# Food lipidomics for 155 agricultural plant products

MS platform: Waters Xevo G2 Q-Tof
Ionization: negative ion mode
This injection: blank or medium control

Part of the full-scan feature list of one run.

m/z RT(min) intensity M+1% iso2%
106.043 10.86 1.5e2 - -
221.845 10.86 4.5e2 - -
142.882 10.87 4.1e2 - -
106.040 10.87 2.3e2 - -
112.040 10.88 1.2e2 - -
160.846 10.89 3.1e2 - -
324.717 10.89 4.0e2 - -
162.842 10.89 2.3e2 - -
255.825 10.89 1.9e2 - -
695.471 10.89 1.3e2 - -
158.975 10.90 2.2e2 - -
261.891 10.90 1.6e2 - -
320.718 10.91 4.8e2 - -
491.366 10.91 1.3e2 - -
121.028 10.91 2.3e2 - -
492.114 10.92 1.8e2 - -
182.837 10.92 3.0e2 - -
162.888 10.92 2.7e2 - -
344.192 10.92 2.3e2 - -
136.051 10.92 1.7e2 - -
199.804 10.93 4.0e2 - -
124.052 10.93 2.7e2 - -
123.058 10.94 3.2e2 - -
110.037 10.94 1.6e2 - -
199.808 10.96 3.9e2 - -
288.895 10.96 3.4e2 - -
319.236 10.96 2.2e2 - -
180.860 10.96 2.2e2 - -
324.714 10.96 2.0e2 - -
133.048 10.96 1.3e2 - -
318.721 10.96 2.4e2 - -
221.846 10.96 1.8e2 - -
157.931 10.96 1.8e2 - -
100.939 10.96 1.7e2 - -
146.883 10.97 2.3e2 - -
134.036 10.97 1.8e2 - -
160.839 10.97 1.5e2 - -
110.040 10.98 1.8e2 - -
107.026 10.98 1.7e2 - -
219.845 10.98 4.3e2 - -
197.813 10.99 5.1e2 - -
288.759 10.99 2.2e2 - -
182.836 10.99 1.8e2 - -
100.933 11.00 3.5e2 - -
485.288 11.00 1.9e2 - -
158.976 11.00 1.9e2 - -
162.839 11.01 2.8e2 - -
130.991 11.01 2.3e2 - -
320.716 11.01 4.6e2 - -
124.052 11.01 3.7e2 - -
257.826 11.01 2.1e2 - -
187.941 11.01 2.1e2 - -
156.893 11.01 1.3e2 - -
320.722 11.01 4.3e2 - -
195.810 11.02 5.5e2 - -
123.054 11.02 2.4e2 - -
221.841 11.02 4.9e2 - -
494.100 11.03 3.8e2 - -
300.200 11.03 1.9e2 - -
187.941 11.04 3.2e2 - -
257.819 11.04 2.4e2 - -
219.846 11.04 5.1e2 - -
322.717 11.04 4.2e2 - -
199.806 11.05 5.2e2 - -
133.041 11.05 2.1e2 - -
671.468 11.05 2.3e2 - -
136.049 11.05 1.6e2 - -
221.853 11.05 1.2e2 - -
119.025 11.06 1.7e2 - -
134.036 11.06 1.4e2 - -
320.717 11.06 4.4e2 - -
255.824 11.06 3.4e2 - -
148.051 11.06 1.6e2 - -
286.756 11.07 1.9e2 - -
121.946 11.07 1.3e2 - -
146.881 11.07 5.3e2 - -
261.888 11.07 2.1e2 - -
137.032 11.08 4.2e2 - -
221.840 11.08 4.2e2 - -
124.050 11.09 2.5e2 - -
161.047 11.09 1.6e2 - -
324.712 11.10 4.2e2 - -
257.815 11.10 3.7e2 - -
139.004 11.10 1.8e2 - -
160.841 11.10 1.8e2 - -
146.962 11.10 4.8e2 - -
320.712 11.11 4.8e2 - -
121.029 11.11 2.4e2 - -
134.036 11.12 4.8e2 - -
485.276 11.12 3.2e2 - -
100.932 11.12 5.1e2 - -
123.059 11.12 3.3e2 - -
121.039 11.13 1.7e2 - -
297.871 11.14 3.5e2 - -
157.930 11.14 1.9e2 - -
106.040 11.14 2.6e2 - -
257.820 11.15 5.5e2 - -
125.036 11.15 1.8e2 - -
123.054 11.16 1.6e2 - -
142.883 11.16 5.0e2 - -
195.812 11.17 5.4e2 - -
199.805 11.17 4.2e2 - -
432.630 11.17 3.4e2 - -
130.989 11.17 1.3e2 - -
428.633 11.18 2.1e2 - -
158.974 11.18 3.1e2 - -
231.937 11.18 2.5e2 - -
494.104 11.18 2.2e2 - -
127.048 11.18 1.4e2 - -
107.023 11.19 2.8e2 - -
142.881 11.19 3.4e2 - -
324.710 11.19 3.4e2 - -
219.846 11.19 3.8e2 - -
221.842 11.19 3.8e2 - -
182.835 11.20 1.9e2 - -
119.948 11.20 1.9e2 - -
137.035 11.20 1.6e2 - -
148.051 11.20 1.6e2 - -
162.892 11.20 1.6e2 - -
182.838 11.21 4.0e2 - -
324.709 11.21 3.9e2 - -
428.617 11.22 1.9e2 - -
199.808 11.22 2.7e2 - -
485.283 11.22 2.4e2 - -
119.945 11.22 2.2e2 - -
255.825 11.23 2.8e2 - -
160.844 11.24 3.5e2 - -
134.037 11.24 1.8e2 - -
245.944 11.24 1.8e2 - -
257.814 11.24 1.7e2 - -
112.995 11.24 1.2e2 - -
320.715 11.24 4.0e2 - -
344.194 11.24 1.7e2 - -
120.057 11.25 3.7e2 - -
221.845 11.25 3.1e2 - -
261.888 11.25 2.6e2 - -
123.053 11.26 3.3e2 - -
130.992 11.26 1.3e2 - -
199.805 11.26 3.6e2 - -
110.027 11.26 1.7e2 - -
255.822 11.27 2.7e2 - -
324.716 11.27 2.1e2 - -
124.049 11.27 1.5e2 - -
492.104 11.27 1.6e2 - -
139.049 11.27 1.6e2 - -
263.888 11.27 1.5e2 - -
671.477 11.27 1.3e2 - -
319.235 11.28 2.1e2 - -
219.848 11.28 5.7e2 - -
137.036 11.28 2.3e2 - -
187.939 11.29 2.7e2 - -
485.279 11.30 2.4e2 - -
286.758 11.30 2.0e2 - -
107.022 11.30 1.7e2 - -
219.843 11.31 5.4e2 - -
430.623 11.31 1.8e2 - -
136.049 11.32 2.5e2 - -
231.929 11.32 1.5e2 - -
159.896 11.33 2.1e2 - -
130.043 11.33 1.8e2 - -
221.843 11.33 4.4e2 - -
158.977 11.33 4.1e2 - -
485.293 11.33 1.7e2 - -
144.882 11.34 4.3e2 - -
106.040 11.34 1.7e2 - -
199.806 11.34 3.7e2 - -
146.881 11.35 2.6e2 - -
142.883 11.36 4.0e2 - -
671.481 11.36 2.8e2 - -
492.113 11.36 1.6e2 - -
324.713 11.37 3.5e2 - -
286.755 11.37 2.6e2 - -
377.268 11.37 2.3e2 - -
120.056 11.37 1.3e2 - -
158.972 11.37 3.1e2 - -
144.880 11.38 5.4e2 - -
197.811 11.38 2.9e2 - -
320.720 11.38 5.6e2 - -
138.020 11.38 2.0e2 - -
241.869 11.38 1.9e2 - -
180.860 11.38 1.8e2 - -
182.836 11.39 2.3e2 - -
123.057 11.39 3.0e2 - -
148.051 11.40 1.9e2 - -
134.036 11.41 2.4e2 - -
231.931 11.42 1.8e2 - -
255.820 11.42 4.0e2 - -
142.885 11.42 2.2e2 - -
106.044 11.43 1.4e2 - -
144.883 11.43 4.9e2 - -
121.041 11.43 1.7e2 - -
130.041 11.44 3.3e2 - -
157.928 11.44 2.3e2 - -
106.039 11.44 2.0e2 - -
142.882 11.45 4.6e2 - -
146.965 11.46 4.9e2 - -
671.475 11.46 1.8e2 - -
182.838 11.46 2.2e2 - -
100.933 11.47 2.5e2 - -
121.043 11.48 2.2e2 - -
